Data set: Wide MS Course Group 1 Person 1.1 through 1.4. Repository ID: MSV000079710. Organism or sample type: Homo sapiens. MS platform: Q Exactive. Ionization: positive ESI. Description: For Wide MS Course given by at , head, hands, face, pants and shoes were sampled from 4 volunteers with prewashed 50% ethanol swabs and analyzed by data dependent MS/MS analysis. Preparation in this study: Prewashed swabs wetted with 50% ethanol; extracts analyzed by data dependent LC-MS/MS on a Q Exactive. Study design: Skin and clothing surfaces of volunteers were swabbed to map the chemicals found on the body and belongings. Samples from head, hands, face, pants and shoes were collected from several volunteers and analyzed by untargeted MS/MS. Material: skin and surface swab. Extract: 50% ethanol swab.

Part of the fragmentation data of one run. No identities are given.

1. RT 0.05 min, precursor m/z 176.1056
* 82.0532 -> 538
* 83.0572 -> 25
* 83.0617 -> 93
* 86.0250 -> 74
* 87.0451 -> 20
* 88.0230 -> 85
* 93.0460 -> 28
* 94.0530 -> 206
* 95.0608 -> 224
* 107.0502 -> 30
* 107.0617 -> 24
* 108.0688 -> 190
* 117.0710 -> 18
* 120.0574 -> 74
* 121.1022 -> 28
* 134.0731 -> 384
* 135.0793 -> 859
* 136.0648 -> 27
* 136.0844 -> 84
* 149.0254 -> 67
* 149.0969 -> 28
* 153.0909 -> 21
* 161.0845 -> 82
* 176.1055 -> 999

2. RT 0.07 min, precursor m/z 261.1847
* 149.0255 -> 289
* 163.1135 -> 38
* 189.9045 -> 38
* 205.1263 -> 78
* 261.1853 -> 999

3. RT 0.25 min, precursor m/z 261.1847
* 116.0542 -> 47
* 149.0254 -> 191
* 205.1238 -> 47
* 261.1846 -> 999

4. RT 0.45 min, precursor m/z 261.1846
* 149.0254 -> 323
* 205.1246 -> 62
* 230.2823 -> 46
* 252.0659 -> 55
* 261.1844 -> 999

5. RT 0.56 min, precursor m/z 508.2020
* 103.0546 -> 24
* 120.0809 -> 999
* 121.0842 -> 81
* 131.0488 -> 28
* 149.0596 -> 35
* 166.0861 -> 894
* 167.0896 -> 104

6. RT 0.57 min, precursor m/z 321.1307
* 84.0454 -> 6
* 85.0295 -> 7
* 86.0978 -> 36
* 106.0511 -> 6
* 109.0297 -> 13
* 112.0877 -> 27
* 116.0721 -> 19
* 120.0824 -> 64
* 127.0403 -> 6
* 132.1036 -> 13
* 136.0767 -> 7
* 141.0561 -> 24
* 157.1097 -> 7
* 158.0936 -> 5
* 166.0876 -> 13
* 173.0136 -> 12
* 173.1309 -> 41
* 174.0404 -> 6
* 175.0039 -> 7
* 175.1190 -> 76
* 191.0255 -> 14
* 201.1253 -> 8
* 207.0342 -> 17
* 207.0556 -> 13
* 222.0471 -> 15
* 233.0729 -> 17
* 251.0827 -> 8
* 262.1583 -> 7
* 263.1405 -> 13
* 271.0155 -> 5
* 277.0683 -> 7
* 277.0955 -> 83
* 303.1462 -> 23
* 305.1599 -> 48
* 321.1304 -> 999

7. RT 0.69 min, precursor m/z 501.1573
* 86.0976 -> 20
* 137.0615 -> 63
* 206.0576 -> 19
* 207.0649 -> 16
* 211.1250 -> 15
* 280.3236 -> 16
* 309.0853 -> 15
* 317.0837 -> 156
* 369.1235 -> 24
* 406.7625 -> 16
* 467.6947 -> 14
* 501.1573 -> 999

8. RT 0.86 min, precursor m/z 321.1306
* 85.0296 -> 5
* 86.0977 -> 17
* 95.0506 -> 5
* 102.0562 -> 6
* 116.0721 -> 9
* 120.0820 -> 10
* 139.0402 -> 6
* 159.0935 -> 7
* 161.0936 -> 7
* 163.0297 -> 9
* 175.1210 -> 6
* 189.0455 -> 19
* 189.0904 -> 5
* 206.0951 -> 9
* 207.0577 -> 29
* 223.1347 -> 6
* 233.0698 -> 45
* 251.0598 -> 7
* 251.0801 -> 35
* 277.0954 -> 135
* 293.8272 -> 5
* 303.1404 -> 45
* 321.1304 -> 999

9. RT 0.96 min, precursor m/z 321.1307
* 120.0821 -> 13
* 163.0277 -> 19
* 206.0939 -> 8
* 207.0539 -> 25
* 233.0697 -> 44
* 251.0800 -> 27
* 277.0956 -> 125
* 303.1423 -> 22
* 321.1305 -> 999

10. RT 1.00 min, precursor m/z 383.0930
* 86.0978 -> 169
* 110.0722 -> 342
* 120.0825 -> 659
* 125.0981 -> 121
* 136.0773 -> 163
* 173.9691 -> 119
* 184.0754 -> 138
* 185.0424 -> 999
* 189.9372 -> 125
* 207.1158 -> 137
* 221.0455 -> 704
* 221.0813 -> 228
* 225.0402 -> 168
* 225.1131 -> 167
* 252.0739 -> 177
* 311.8605 -> 126
* 350.9273 -> 125

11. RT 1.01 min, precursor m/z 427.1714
* 109.0668 -> 36
* 114.0928 -> 52
* 130.0674 -> 35
* 139.0417 -> 45
* 141.8979 -> 33
* 143.1078 -> 39
* 146.0623 -> 38
* 168.1053 -> 38
* 181.2174 -> 46
* 183.1152 -> 54
* 188.0734 -> 344
* 189.0765 -> 69
* 199.0653 -> 74
* 217.0780 -> 174
* 257.0835 -> 80
* 267.0695 -> 197
* 285.0756 -> 763
* 286.0821 -> 54
* 296.7230 -> 42
* 303.0913 -> 160
* 321.0533 -> 37
* 325.1113 -> 52
* 351.1271 -> 48
* 391.1610 -> 143
* 409.1643 -> 999
* 410.1687 -> 276

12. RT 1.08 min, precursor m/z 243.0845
* 81.0710 -> 62
* 84.0454 -> 53
* 84.0821 -> 63
* 84.9602 -> 103
* 86.0970 -> 163
* 95.0504 -> 92
* 95.0865 -> 32
* 97.0662 -> 65
* 99.0455 -> 66
* 109.0661 -> 88
* 123.0450 -> 34
* 123.0816 -> 33
* 125.0974 -> 63
* 137.0605 -> 34
* 140.0468 -> 176
* 145.0191 -> 61
* 155.0701 -> 270
* 156.0759 -> 33
* 163.0296 -> 65
* 165.0569 -> 68
* 181.0500 -> 174
* 185.0507 -> 55
* 193.0521 -> 82
* 193.1411 -> 60
* 197.0506 -> 73
* 198.1152 -> 84
* 199.0643 -> 505
* 207.0683 -> 90
* 215.0590 -> 248
* 217.0747 -> 681
* 221.0369 -> 61
* 225.0781 -> 61
* 227.0589 -> 131
* 233.0725 -> 61
* 235.0885 -> 71
* 243.0839 -> 999

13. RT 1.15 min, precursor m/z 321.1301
* 86.0974 -> 110
* 87.0450 -> 53
* 88.8640 -> 35
* 99.0450 -> 40
* 107.0122 -> 35
* 112.0885 -> 36
* 115.0876 -> 44
* 120.0809 -> 278
* 135.0825 -> 35
* 141.0912 -> 50
* 175.1207 -> 62
* 207.0544 -> 46
* 219.1521 -> 174
* 233.0729 -> 69
* 277.0999 -> 277
* 280.1802 -> 175
* 303.1413 -> 999
* 304.1484 -> 139

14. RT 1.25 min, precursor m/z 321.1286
* 86.0611 -> 54
* 86.0974 -> 41
* 87.0452 -> 115
* 95.0502 -> 38
* 99.0453 -> 57
* 120.0822 -> 172
* 135.1637 -> 34
* 139.0401 -> 34
* 139.0507 -> 29
* 141.0920 -> 43
* 146.0377 -> 30
* 206.0929 -> 34
* 207.0562 -> 51
* 223.1347 -> 42
* 233.0713 -> 65
* 241.1474 -> 36
* 251.0818 -> 41
* 277.0981 -> 112
* 280.1750 -> 255
* 303.1413 -> 999
* 304.1497 -> 183

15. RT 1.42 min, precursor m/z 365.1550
* 75.0270 -> 14
* 86.0977 -> 62
* 87.0452 -> 14
* 120.0809 -> 203
* 136.0768 -> 29
* 163.0292 -> 26
* 165.1038 -> 22
* 166.0871 -> 15
* 185.0829 -> 16
* 186.1575 -> 15
* 189.0444 -> 41
* 191.1295 -> 13
* 203.0533 -> 18
* 207.0566 -> 75
* 214.9147 -> 15
* 233.0696 -> 128
* 251.0837 -> 73
* 259.0869 -> 15
* 277.0953 -> 155
* 321.1219 -> 618
* 324.2063 -> 21
* 347.1745 -> 18
* 349.1464 -> 15
* 365.1560 -> 999

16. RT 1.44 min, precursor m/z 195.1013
* 79.0555 -> 98
* 84.0821 -> 98
* 89.0603 -> 302
* 91.0555 -> 105
* 93.0702 -> 236
* 95.0497 -> 259
* 99.0444 -> 213
* 105.0714 -> 131
* 107.0496 -> 144
* 107.0859 -> 359
* 109.0652 -> 247
* 121.1014 -> 177
* 123.0442 -> 192
* 123.0810 -> 139
* 131.0857 -> 228
* 133.1027 -> 132
* 135.0443 -> 352
* 135.0804 -> 363
* 137.0596 -> 216
* 137.0978 -> 133
* 139.0390 -> 253
* 149.0960 -> 443
* 151.0391 -> 612
* 151.0755 -> 201
* 153.0913 -> 143
* 169.1332 -> 239
* 172.9533 -> 138
* 174.0256 -> 218
* 177.0906 -> 440
* 179.0037 -> 128
* 179.0695 -> 140
* 179.1088 -> 140
* 182.0601 -> 129
* 183.0311 -> 218
* 192.0392 -> 119
* 195.1036 -> 999

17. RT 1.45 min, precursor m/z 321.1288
* 84.9605 -> 29
* 86.0611 -> 56
* 86.0972 -> 62
* 87.0451 -> 70
* 89.0605 -> 35
* 90.1185 -> 34
* 99.0453 -> 70
* 100.9588 -> 43
* 120.0822 -> 207
* 125.0980 -> 40
* 139.0402 -> 67
* 141.8562 -> 30
* 153.0558 -> 37
* 159.1029 -> 39
* 161.0226 -> 45
* 163.0304 -> 41
* 184.0089 -> 36
* 185.0444 -> 56
* 207.0570 -> 76
* 223.1346 -> 46
* 233.0723 -> 65
* 241.1476 -> 55
* 251.0837 -> 65
* 277.0715 -> 35
* 277.0999 -> 166
* 280.1797 -> 205
* 303.1408 -> 999
* 304.1489 -> 63

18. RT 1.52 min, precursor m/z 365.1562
* 84.0453 -> 14
* 86.0978 -> 32
* 120.0810 -> 123
* 136.0772 -> 26
* 139.0402 -> 14
* 163.0296 -> 30
* 185.0824 -> 27
* 189.0458 -> 29
* 207.0541 -> 70
* 222.9928 -> 12
* 233.0694 -> 108
* 241.0046 -> 15
* 251.0842 -> 55
* 277.0956 -> 163
* 321.0877 -> 26
* 321.1217 -> 565
* 324.2049 -> 13
* 347.1721 -> 16
* 365.1563 -> 999

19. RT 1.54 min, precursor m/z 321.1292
* 84.0820 -> 57
* 86.0610 -> 68
* 86.0975 -> 81
* 87.0452 -> 82
* 95.0502 -> 80
* 99.0450 -> 100
* 120.0820 -> 217
* 123.0455 -> 98
* 136.0776 -> 45
* 137.0979 -> 51
* 139.0408 -> 253
* 159.1007 -> 44
* 207.0555 -> 68
* 233.0731 -> 246
* 241.1461 -> 52
* 277.1004 -> 272
* 280.1803 -> 182
* 299.0932 -> 58
* 303.1411 -> 999
* 304.1465 -> 113
* 305.1432 -> 52

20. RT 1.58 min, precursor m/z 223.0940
* 81.0711 -> 16
* 93.0711 -> 21
* 95.0497 -> 36
* 99.0445 -> 47
* 105.0712 -> 19
* 107.0860 -> 27
* 109.0663 -> 25
* 111.0806 -> 23
* 119.0861 -> 25
* 121.0652 -> 22
* 121.1029 -> 19
* 123.0808 -> 34
* 125.0609 -> 15
* 135.0808 -> 22
* 136.1119 -> 22
* 137.0610 -> 19
* 137.0977 -> 18
* 147.0821 -> 17
* 149.0250 -> 19
* 149.0961 -> 41
* 155.9749 -> 29
* 156.9842 -> 15
* 161.0977 -> 15
* 163.1120 -> 22
* 165.0931 -> 29
* 167.0726 -> 16
* 177.0911 -> 34
* 185.0830 -> 17
* 197.0127 -> 22
* 200.9749 -> 22
* 201.0460 -> 16
* 205.0873 -> 22
* 205.1248 -> 16
* 207.1005 -> 32
* 207.1410 -> 36
* 223.0941 -> 999

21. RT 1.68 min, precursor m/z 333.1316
* 84.0819 -> 21
* 86.0971 -> 56
* 123.0454 -> 37
* 129.1036 -> 23
* 137.0598 -> 848
* 138.0647 -> 86
* 149.0616 -> 33
* 167.0502 -> 25
* 167.0703 -> 999
* 168.0738 -> 122
* 173.1303 -> 33
* 185.0830 -> 27
* 187.1470 -> 26
* 188.0727 -> 26
* 271.1011 -> 22
* 275.1147 -> 24
* 288.1000 -> 62
* 303.1432 -> 119

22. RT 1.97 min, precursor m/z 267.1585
* 81.0705 -> 153
* 85.0653 -> 172
* 93.0703 -> 232
* 95.0496 -> 262
* 95.0860 -> 227
* 97.0652 -> 169
* 99.0445 -> 535
* 101.0601 -> 227
* 105.0703 -> 165
* 107.0859 -> 199
* 109.0651 -> 309
* 111.0807 -> 198
* 119.0857 -> 144
* 120.0810 -> 242
* 121.0649 -> 157
* 121.1013 -> 185
* 123.0806 -> 366
* 125.0599 -> 263
* 135.0803 -> 184
* 139.0771 -> 160
* 141.0908 -> 238
* 145.1014 -> 175
* 149.0962 -> 312
* 167.1066 -> 398
* 173.0962 -> 215
* 178.0628 -> 214
* 189.1302 -> 249
* 191.1066 -> 382
* 207.1380 -> 215
* 209.1171 -> 999
* 210.1207 -> 153
* 211.0757 -> 240
* 231.1380 -> 289
* 249.1154 -> 331
* 249.1482 -> 701
* 267.1614 -> 993

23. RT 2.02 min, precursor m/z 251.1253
* 81.0711 -> 74
* 85.0661 -> 106
* 86.0969 -> 151
* 93.0703 -> 108
* 95.0505 -> 158
* 95.0868 -> 78
* 97.0661 -> 75
* 99.0445 -> 175
* 105.0712 -> 76
* 107.0870 -> 69
* 109.0650 -> 158
* 111.0455 -> 64
* 111.0818 -> 82
* 119.0869 -> 82
* 121.0398 -> 120
* 121.0651 -> 110
* 123.0456 -> 67
* 123.0806 -> 144
* 125.0601 -> 116
* 131.0869 -> 58
* 135.0806 -> 134
* 145.1032 -> 65
* 149.0978 -> 76
* 159.0823 -> 100
* 169.1244 -> 68
* 175.0770 -> 62
* 175.1143 -> 92
* 189.1299 -> 60
* 191.1089 -> 88
* 193.0877 -> 106
* 207.1045 -> 61
* 217.1249 -> 61
* 233.1200 -> 83
* 235.0993 -> 61
* 235.1364 -> 70
* 251.1292 -> 999

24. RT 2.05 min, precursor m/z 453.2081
* 86.0613 -> 10
* 86.0976 -> 17
* 87.0450 -> 6
* 89.0610 -> 18
* 110.0724 -> 6
* 120.0819 -> 11
* 123.0455 -> 12
* 127.0403 -> 6
* 133.0874 -> 11
* 139.0405 -> 17
* 151.0404 -> 10
* 167.0701 -> 20
* 207.0572 -> 19
* 233.0701 -> 42
* 251.0844 -> 26
* 259.0878 -> 6
* 277.0959 -> 27
* 321.1274 -> 15
* 365.1544 -> 20
* 409.1234 -> 10
* 409.1740 -> 216
* 412.2539 -> 46
* 435.2187 -> 20
* 453.2092 -> 999

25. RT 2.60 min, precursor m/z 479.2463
* 84.0821 -> 13
* 85.0296 -> 9
* 86.0979 -> 19
* 89.0611 -> 13
* 95.0504 -> 9
* 99.0453 -> 9
* 110.0727 -> 8
* 120.0819 -> 8
* 129.1039 -> 16
* 135.0823 -> 5
* 137.0597 -> 54
* 151.0409 -> 12
* 167.0721 -> 9
* 181.0495 -> 74
* 182.0551 -> 11
* 285.1151 -> 5
* 297.1170 -> 9
* 303.0498 -> 26
* 419.2249 -> 20
* 420.2339 -> 5
* 479.2460 -> 999

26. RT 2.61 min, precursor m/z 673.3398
* 85.0297 -> 15
* 85.1212 -> 7
* 86.0978 -> 41
* 89.0609 -> 13
* 109.0289 -> 7
* 113.0358 -> 9
* 116.0722 -> 10
* 123.0452 -> 15
* 125.0979 -> 8
* 129.1028 -> 10
* 131.0863 -> 10
* 133.0657 -> 25
* 137.0615 -> 100
* 138.0657 -> 12
* 139.0399 -> 11
* 151.0391 -> 77
* 151.0762 -> 13
* 163.0779 -> 44
* 164.0784 -> 8
* 179.0713 -> 9
* 181.0494 -> 270
* 182.0543 -> 16
* 199.0627 -> 18
* 273.0955 -> 9
* 282.0979 -> 10
* 295.1353 -> 15
* 327.1630 -> 16
* 403.1840 -> 8
* 673.3405 -> 999

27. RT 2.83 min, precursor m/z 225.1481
* 81.0704 -> 194
* 85.0653 -> 130
* 93.0703 -> 225
* 95.0496 -> 201
* 95.0860 -> 206
* 97.0652 -> 184
* 99.0445 -> 502
* 99.0809 -> 141
* 105.0703 -> 179
* 107.0859 -> 268
* 109.0651 -> 212
* 109.1015 -> 363
* 111.0808 -> 165
* 119.0858 -> 179
* 121.1013 -> 243
* 123.0806 -> 401
* 125.0963 -> 260
* 127.0754 -> 143
* 133.1013 -> 192
* 135.0805 -> 137
* 137.0961 -> 350
* 147.1169 -> 130
* 149.0961 -> 360
* 151.1118 -> 228
* 161.0961 -> 166
* 165.0910 -> 127
* 165.1275 -> 158
* 167.0701 -> 123
* 167.1066 -> 388
* 189.1275 -> 215
* 207.1027 -> 148
* 207.1379 -> 999
* 208.1420 -> 179
* 209.1206 -> 126
* 209.1536 -> 161
* 225.1465 -> 799

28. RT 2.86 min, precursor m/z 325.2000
* 81.0705 -> 57
* 83.0498 -> 38
* 85.0653 -> 72
* 89.0602 -> 87
* 93.0703 -> 60
* 95.0495 -> 65
* 95.0860 -> 70
* 97.0652 -> 53
* 99.0445 -> 123
* 107.0494 -> 43
* 107.0858 -> 70
* 109.0651 -> 85
* 109.1015 -> 43
* 111.0807 -> 48
* 117.0912 -> 90
* 119.0858 -> 51
* 121.1015 -> 52
* 123.0806 -> 90
* 125.0962 -> 91
* 133.0861 -> 47
* 133.1012 -> 50
* 135.0805 -> 53
* 137.0595 -> 50
* 137.0962 -> 40
* 149.0960 -> 54
* 151.0753 -> 44
* 153.0911 -> 53
* 163.0753 -> 38
* 163.1115 -> 50
* 165.0912 -> 55
* 167.1067 -> 47
* 175.1333 -> 38
* 181.0495 -> 64
* 261.0421 -> 43
* 291.2001 -> 41
* 325.1980 -> 999

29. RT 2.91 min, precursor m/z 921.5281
* 81.0346 -> 8
* 86.0980 -> 6
* 95.0501 -> 7
* 107.0501 -> 9
* 109.0424 -> 6
* 122.0943 -> 6
* 181.0503 -> 16
* 191.1079 -> 7
* 311.9872 -> 6
* 353.2116 -> 7
* 362.4397 -> 6
* 476.3107 -> 8
* 611.4940 -> 6
* 921.5230 -> 999

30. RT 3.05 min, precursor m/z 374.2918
* 81.0704 -> 363
* 85.0654 -> 383
* 86.0970 -> 369
* 89.0601 -> 563
* 93.0703 -> 351
* 95.0860 -> 461
* 97.0653 -> 432
* 99.0445 -> 999
* 107.0859 -> 612
* 109.0663 -> 428
* 109.1015 -> 478
* 111.0807 -> 384
* 119.0859 -> 347
* 121.0769 -> 468
* 123.0806 -> 535
* 125.0963 -> 543
* 127.0756 -> 545
* 127.1119 -> 400
* 133.1011 -> 339
* 135.0805 -> 422
* 137.0977 -> 310
* 147.1168 -> 333
* 149.0959 -> 373
* 153.0912 -> 568
* 155.1067 -> 619
* 175.1485 -> 304
* 177.0908 -> 305
* 183.1017 -> 309
* 187.1445 -> 363
* 193.1589 -> 475
* 211.1325 -> 753
* 211.1723 -> 379
* 267.1585 -> 350
* 275.2005 -> 854
* 293.1798 -> 303
* 293.2155 -> 832

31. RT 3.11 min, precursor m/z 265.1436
* 81.0705 -> 298
* 85.0654 -> 257
* 93.0704 -> 268
* 95.0496 -> 315
* 95.0860 -> 289
* 97.0651 -> 206
* 99.0445 -> 526
* 107.0858 -> 304
* 109.0651 -> 374
* 109.1014 -> 187
* 111.0808 -> 239
* 119.0856 -> 297
* 121.0648 -> 317
* 121.1013 -> 229
* 123.0807 -> 346
* 125.0962 -> 189
* 131.0857 -> 198
* 135.0804 -> 307
* 145.1029 -> 229
* 149.0960 -> 318
* 151.0754 -> 329
* 161.0959 -> 225
* 163.1118 -> 227
* 165.0911 -> 186
* 167.1068 -> 236
* 187.1114 -> 185
* 191.1063 -> 225
* 205.1219 -> 262
* 207.1019 -> 189
* 209.1176 -> 205
* 231.1380 -> 263
* 233.1146 -> 302
* 247.1445 -> 225
* 249.1120 -> 311
* 249.1485 -> 396
* 265.1411 -> 999

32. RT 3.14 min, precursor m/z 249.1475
* 81.0705 -> 162
* 85.0654 -> 295
* 93.0703 -> 219
* 95.0498 -> 160
* 95.0860 -> 179
* 97.0652 -> 107
* 99.0445 -> 240
* 105.0339 -> 94
* 105.0703 -> 175
* 107.0860 -> 211
* 109.0651 -> 241
* 111.0807 -> 107
* 113.0600 -> 93
* 119.0857 -> 161
* 121.0653 -> 149
* 121.1014 -> 110
* 123.0806 -> 216
* 131.0856 -> 161
* 133.1013 -> 162
* 135.0805 -> 170
* 145.1012 -> 223
* 147.1167 -> 156
* 149.0961 -> 147
* 159.0805 -> 129
* 161.0958 -> 97
* 163.1116 -> 117
* 171.1170 -> 110
* 173.0963 -> 137
* 173.1322 -> 110
* 175.1117 -> 181
* 189.0908 -> 121
* 189.1276 -> 165
* 191.1064 -> 176
* 231.1382 -> 140
* 233.1572 -> 144
* 249.1502 -> 999

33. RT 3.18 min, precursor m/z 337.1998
* 81.0705 -> 51
* 85.0653 -> 48
* 89.0609 -> 39
* 93.0703 -> 52
* 95.0497 -> 78
* 95.0861 -> 77
* 97.0653 -> 50
* 99.0444 -> 114
* 99.0818 -> 39
* 101.0601 -> 57
* 105.0703 -> 46
* 107.0859 -> 87
* 109.0651 -> 95
* 109.1015 -> 42
* 111.0809 -> 83
* 119.0872 -> 40
* 121.1013 -> 41
* 123.0807 -> 83
* 125.0962 -> 81
* 127.0758 -> 60
* 133.1011 -> 50
* 135.0805 -> 75
* 137.0612 -> 40
* 137.0962 -> 47
* 145.1012 -> 41
* 149.0959 -> 56
* 151.0760 -> 44
* 153.0909 -> 63
* 165.0910 -> 60
* 167.1089 -> 39
* 179.1090 -> 39
* 193.1227 -> 43
* 215.1273 -> 123
* 319.1941 -> 48
* 321.1752 -> 44
* 337.1981 -> 999

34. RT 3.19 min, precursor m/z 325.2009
* 81.0705 -> 456
* 83.0497 -> 386
* 89.0603 -> 380
* 93.0703 -> 502
* 95.0497 -> 528
* 95.0860 -> 606
* 97.0652 -> 500
* 99.0445 -> 843
* 107.0859 -> 591
* 109.0651 -> 685
* 109.1015 -> 338
* 111.0809 -> 324
* 119.0857 -> 393
* 121.0648 -> 407
* 121.1014 -> 393
* 123.0807 -> 596
* 125.0601 -> 334
* 125.0962 -> 552
* 127.1117 -> 348
* 133.0651 -> 380
* 133.1013 -> 379
* 135.0803 -> 447
* 137.0597 -> 999
* 137.0960 -> 342
* 145.1013 -> 366
* 149.0961 -> 383
* 151.0751 -> 329
* 153.0909 -> 361
* 161.0960 -> 351
* 163.0753 -> 839
* 165.0931 -> 344
* 181.0495 -> 411
* 251.1613 -> 539
* 291.2001 -> 352
* 307.1890 -> 330
* 325.2039 -> 882

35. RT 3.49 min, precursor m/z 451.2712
* 81.0712 -> 26
* 83.0504 -> 24
* 86.0977 -> 24
* 89.0604 -> 42
* 93.0704 -> 30
* 95.0498 -> 28
* 95.0860 -> 35
* 97.0661 -> 23
* 97.1025 -> 25
* 99.0445 -> 52
* 105.0702 -> 30
* 107.0858 -> 39
* 109.0652 -> 46
* 109.1016 -> 28
* 111.0809 -> 26
* 114.0929 -> 34
* 121.1013 -> 33
* 123.0807 -> 40
* 125.0962 -> 62
* 127.0767 -> 25
* 137.0599 -> 50
* 145.1030 -> 24
* 149.0960 -> 34
* 151.0754 -> 26
* 151.1119 -> 27
* 155.0702 -> 27
* 165.0906 -> 31
* 189.1142 -> 23
* 227.1309 -> 23
* 245.1379 -> 30
* 249.1515 -> 24
* 251.1253 -> 30
* 335.1827 -> 67
* 393.2267 -> 58
* 433.2583 -> 54
* 451.2692 -> 999

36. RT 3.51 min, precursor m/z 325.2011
* 81.0705 -> 577
* 83.0497 -> 625
* 85.0654 -> 369
* 86.0969 -> 377
* 89.0601 -> 453
* 91.0547 -> 469
* 93.0704 -> 639
* 95.0497 -> 431
* 95.0860 -> 836
* 97.0652 -> 423
* 99.0444 -> 638
* 99.0809 -> 413
* 107.0858 -> 535
* 109.0651 -> 630
* 109.1015 -> 527
* 111.0807 -> 410
* 119.0858 -> 440
* 121.1013 -> 529
* 123.0807 -> 695
* 125.0963 -> 553
* 127.1118 -> 499
* 133.1013 -> 393
* 135.0805 -> 504
* 137.0598 -> 545
* 137.0962 -> 454
* 145.1012 -> 394
* 149.0960 -> 429
* 151.1117 -> 385
* 153.0909 -> 408
* 155.1068 -> 438
* 163.1116 -> 720
* 183.1014 -> 450
* 249.1848 -> 431
* 289.1804 -> 410
* 307.1896 -> 362
* 325.2038 -> 999

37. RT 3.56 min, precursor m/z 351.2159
* 81.0706 -> 74
* 93.0704 -> 115
* 95.0496 -> 83
* 95.0860 -> 90
* 99.0445 -> 145
* 99.0809 -> 68
* 101.0600 -> 72
* 105.0703 -> 68
* 107.0858 -> 118
* 109.0652 -> 91
* 109.1014 -> 77
* 111.0808 -> 65
* 119.0858 -> 84
* 121.1014 -> 89
* 123.0805 -> 110
* 125.0597 -> 71
* 125.0963 -> 93
* 127.0770 -> 61
* 133.1012 -> 73
* 135.0802 -> 70
* 147.1169 -> 65
* 149.0961 -> 117
* 151.1120 -> 66
* 153.0908 -> 69
* 163.1119 -> 66
* 165.0910 -> 93
* 167.1066 -> 95
* 183.1016 -> 171
* 189.1279 -> 69
* 195.1015 -> 70
* 209.1169 -> 157
* 251.1251 -> 112
* 293.1743 -> 265
* 315.1948 -> 74
* 333.2057 -> 162
* 351.2146 -> 999

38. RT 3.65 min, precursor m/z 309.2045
* 81.0705 -> 230
* 85.0654 -> 210
* 93.0703 -> 313
* 95.0859 -> 231
* 99.0445 -> 999
* 99.0809 -> 210
* 105.0703 -> 227
* 107.0859 -> 347
* 109.0650 -> 428
* 109.1014 -> 217
* 119.0858 -> 239
* 121.1014 -> 253
* 123.0807 -> 357
* 125.0962 -> 350
* 127.0755 -> 210
* 127.1119 -> 496
* 133.1013 -> 215
* 135.0806 -> 215
* 137.0599 -> 185
* 137.0961 -> 189
* 145.1011 -> 240
* 147.1168 -> 186
* 149.0962 -> 198
* 151.1118 -> 225
* 155.1067 -> 287
* 163.1117 -> 338
* 187.1118 -> 214
* 193.1222 -> 201
* 205.1222 -> 977
* 209.1534 -> 204
* 211.0756 -> 214
* 223.1327 -> 744
* 273.1847 -> 316
* 291.1947 -> 820
* 292.2029 -> 209
* 309.2090 -> 599

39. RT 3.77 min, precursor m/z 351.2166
* 81.0704 -> 70
* 85.0653 -> 55
* 93.0704 -> 97
* 95.0497 -> 66
* 95.0859 -> 86
* 97.0653 -> 66
* 99.0445 -> 186
* 99.0807 -> 59
* 101.0611 -> 74
* 105.0702 -> 56
* 107.0858 -> 121
* 109.0650 -> 92
* 109.1014 -> 60
* 111.0808 -> 84
* 119.0856 -> 60
* 121.1014 -> 85
* 123.0805 -> 99
* 125.0600 -> 58
* 125.0963 -> 163
* 133.1012 -> 56
* 135.0804 -> 77
* 147.1171 -> 62
* 149.0960 -> 94
* 151.1116 -> 59
* 153.0907 -> 67
* 163.1121 -> 65
* 165.0912 -> 69
* 167.1067 -> 87
* 183.1013 -> 81
* 189.1271 -> 67
* 209.1169 -> 143
* 223.1337 -> 55
* 293.1743 -> 81
* 315.1949 -> 86
* 333.2051 -> 125
* 351.2142 -> 999

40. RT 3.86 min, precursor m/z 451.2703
* 81.0704 -> 45
* 83.0504 -> 29
* 89.0602 -> 75
* 93.0703 -> 48
* 95.0495 -> 42
* 95.0859 -> 57
* 99.0445 -> 63
* 107.0857 -> 60
* 109.0653 -> 58
* 109.1014 -> 38
* 111.0807 -> 45
* 121.0411 -> 31
* 121.0649 -> 66
* 123.0447 -> 27
* 123.0805 -> 45
* 125.0962 -> 77
* 127.0769 -> 33
* 133.0861 -> 42
* 133.1025 -> 27
* 135.0803 -> 36
* 137.0596 -> 83
* 139.0500 -> 48
* 145.1010 -> 34
* 149.0977 -> 31
* 151.0756 -> 35
* 153.0928 -> 32
* 165.0903 -> 52
* 209.0814 -> 29
* 235.0977 -> 30
* 249.1498 -> 29
* 251.1255 -> 50
* 309.1667 -> 85
* 393.2308 -> 29
* 419.2394 -> 52
* 433.2585 -> 84
* 451.2681 -> 999
